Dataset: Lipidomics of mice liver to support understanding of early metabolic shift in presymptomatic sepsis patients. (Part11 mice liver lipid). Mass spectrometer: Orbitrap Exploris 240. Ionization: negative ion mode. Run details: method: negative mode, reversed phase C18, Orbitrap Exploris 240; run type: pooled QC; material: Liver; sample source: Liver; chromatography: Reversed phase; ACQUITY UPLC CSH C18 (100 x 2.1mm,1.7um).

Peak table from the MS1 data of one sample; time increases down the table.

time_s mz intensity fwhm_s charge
213 736.017 1.9e5 11 1
214 727.124 6.7e5 5 1
214 689.974 4.6e5 4 1
214 653.080 4.6e5 4 1
214 700.002 3.8e5 5 1
214 693.969 1.9e5 4 1
215 935.105 2.1e5 5 1
217 630.007 3.0e5 4 1
217 593.117 2.8e5 4 1
217 640.036 2.6e5 4 1
217 341.049 2.8e5 24 -
218 785.089 7.1e5 5 1
220 859.108 1.7e5 4 -
222 828.096 1.8e6 8 -
222 830.095 9.3e5 3 -
223 521.081 7.4e5 5 -
223 1420.263 1.7e6 6 1
223 1462.233 4.5e5 6 -
223 611.133 3.9e5 6 -
224 203.074 1.8e6 5 -
224 299.044 1.8e6 5 -
224 433.102 1.6e6 4 -
224 709.169 1.4e6 5 1
224 867.128 1.1e6 6 1
224 764.156 9.5e5 5 -
224 829.057 6.6e5 6 -
224 849.123 1.2e6 8 1
224 813.032 9.3e5 6 -
224 317.072 8.9e5 4 -
224 391.092 6.9e5 4 -
224 431.104 5.9e5 6 -
224 846.011 5.3e5 12 -
224 827.062 5.3e5 5 -
224 813.102 4.5e5 5 -
225 754.177 1.7e6 4 -
225 445.085 1.7e6 6 1
225 746.167 1.6e6 7 1
225 763.157 1.2e6 5 -
225 1456.239 1.1e6 6 1
225 765.155 9.5e5 5 1
225 373.045 9.1e5 4 -
225 227.494 7.4e5 4 -
225 823.063 5.9e5 6 -
225 784.098 5.7e5 6 -
225 299.026 3.4e5 6 -
226 1461.236 8.8e5 7 -
226 656.160 5.2e5 3 -
226 565.109 1.7e6 4 1
226 493.069 6.2e5 3 -
227 829.098 9.5e5 3 1
227 715.126 8.0e5 4 -
227 655.159 5.5e5 9 -
227 773.142 5.5e5 5 -
227 812.107 4.5e5 5 -
227 868.049 3.5e5 5 -
227 311.169 3.4e5 10 -
227 579.070 2.7e5 3 -
228 645.130 1.6e6 3 1
228 649.127 4.5e5 2 -
228 372.901 3.5e5 56 -
228 744.047 3.5e5 4 -
228 805.138 3.0e5 5 -
228 707.095 2.8e5 3 -
228 718.124 2.0e5 2 -
229 845.146 1.9e5 6 -
230 746.045 2.1e5 5 1
230 831.044 3.1e5 12 -
230 833.041 2.5e5 10 -
230 844.014 2.3e5 9 1
232 723.124 9.2e5 3 1
232 748.145 5.0e5 4 1
232 641.107 2.7e5 3 1
232 685.151 2.1e5 4 1
232 744.135 1.8e5 4 1
233 774.039 1.4e6 3 1
233 784.068 1.3e6 3 -
233 804.014 2.3e5 4 1
233 249.978 2.0e5 4 -
233 793.985 1.8e5 4 1
234 785.089 7.5e5 7 1
234 707.095 2.5e5 8 1
235 721.149 5.5e5 5 1
235 841.502 3.6e5 4 1
235 706.097 2.4e5 7 -
236 705.097 3.1e5 13 -
236 493.242 2.9e5 35 -
236 719.118 1.7e5 3 -
237 831.094 1.2e6 4 1
237 783.113 4.3e5 6 1
237 841.988 2.1e5 4 1
237 839.990 1.9e5 4 1
237 723.147 1.9e5 3 1
240 797.125 1.9e5 4 -
241 671.097 7.6e5 3 1
241 495.221 2.2e5 4 1
241 798.126 1.8e5 4 -
241 446.103 1.8e5 3 -
241 743.138 1.8e5 3 -
241 444.106 1.7e5 5 -
241 748.147 1.6e6 5 1
